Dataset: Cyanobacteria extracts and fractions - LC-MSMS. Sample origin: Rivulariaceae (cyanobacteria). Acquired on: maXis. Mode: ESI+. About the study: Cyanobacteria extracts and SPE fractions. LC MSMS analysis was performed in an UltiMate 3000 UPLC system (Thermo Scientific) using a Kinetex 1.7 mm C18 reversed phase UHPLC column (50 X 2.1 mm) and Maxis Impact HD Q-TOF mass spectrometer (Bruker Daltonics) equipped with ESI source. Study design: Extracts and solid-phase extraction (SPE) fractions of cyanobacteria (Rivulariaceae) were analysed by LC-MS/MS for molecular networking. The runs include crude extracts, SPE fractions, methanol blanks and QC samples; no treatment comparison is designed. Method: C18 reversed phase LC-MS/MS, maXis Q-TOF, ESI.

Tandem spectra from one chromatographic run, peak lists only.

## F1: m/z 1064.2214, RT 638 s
240.0818:3 299.0490:8 355.0641:7 356.0691:3 357.0608:5 420.9814:2 552.9814:2 563.0549:2 925.1291:3 992.2048:2 1064.2222:100

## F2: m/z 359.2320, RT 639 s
177.0683:5 357.1961:5 359.2291:100

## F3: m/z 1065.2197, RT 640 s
239.0774:4 357.0587:5 359.0616:6 364.0171:4 803.8199:5 1063.2186:100 1065.2161:72

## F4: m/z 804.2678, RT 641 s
237.0626:100 238.0634:23 239.0606:12 240.0609:3 311.0870:8 312.0862:3

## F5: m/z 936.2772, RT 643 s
223.0442:10 237.0629:38 239.0784:11 281.0364:10 284.9946:13 299.0501:29 300.0473:10 341.0103:9 355.0612:100 356.0613:30 357.0587:14 359.0202:18 360.0200:9 371.0949:42 372.0940:11 373.0735:8 415.0301:13 429.0815:43 430.0832:11 445.1153:16 446.1132:10 467.0974:7

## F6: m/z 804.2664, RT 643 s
237.0626:100 238.0637:22 239.0603:11 311.0867:7 312.0897:3

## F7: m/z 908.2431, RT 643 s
167.0332:6 223.0447:21 224.0482:7 225.0270:9 281.0381:11 284.9968:13 297.0681:12 299.0484:26 300.0498:10 341.0059:9 355.0599:100 356.0612:36 357.0598:20 359.0203:30 360.0189:9 371.0924:55 372.0919:19 373.0873:11 429.0837:26 430.0835:14 431.0816:8 445.1114:12

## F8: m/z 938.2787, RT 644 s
223.0464:14 237.0625:58 238.0654:11 239.0737:9 281.0369:9 284.9950:15 297.0688:10 299.0491:39 300.0493:8 341.0090:13 355.0614:100 356.0605:38 357.0591:18 359.0181:39 360.0197:11 371.0920:45 372.0917:16 373.0876:9 429.0833:39 430.0802:17 431.0799:9 445.1143:14

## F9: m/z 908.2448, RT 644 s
223.0450:19 225.0302:4 281.0393:6 284.9956:13 297.0697:12 299.0485:34 300.0515:9 341.0081:7 355.0601:100 356.0610:32 357.0589:13 359.0196:34 360.0197:7 371.0922:44 372.0920:15 373.0884:11 429.0828:31 430.0859:10 431.0802:6 445.1141:12 446.1146:7 447.1111:5

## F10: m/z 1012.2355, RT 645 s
237.0625:8 299.0417:5 355.0589:7 373.0635:12 447.0862:41 448.0854:17 449.0832:6 467.0993:10 521.1097:12 522.1034:3 541.1190:33 542.1218:20 543.1208:16 615.1394:12 616.1336:6 617.1393:6 943.2477:100 944.2501:59 945.2452:69 946.2452:38 947.2474:15 948.2496:5

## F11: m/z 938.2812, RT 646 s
223.0466:16 225.0249:9 237.0626:66 238.0634:12 239.0731:9 284.9962:16 297.0690:9 299.0486:29 300.0501:8 341.0086:13 355.0610:100 356.0616:38 357.0603:21 359.0188:36 360.0184:10 371.0925:44 372.0935:16 373.0859:10 429.0827:42 430.0831:16 431.0807:10 445.1134:10

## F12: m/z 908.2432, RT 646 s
223.0455:27 225.0256:8 281.0376:11 284.9975:13 297.0696:11 299.0495:41 300.0483:7 301.0478:7 341.0071:9 355.0605:100 356.0609:34 357.0583:21 359.0199:25 360.0207:10 371.0921:46 372.0931:18 373.0869:12 429.0822:33 430.0842:15 431.0787:7 445.1129:14 446.1143:7
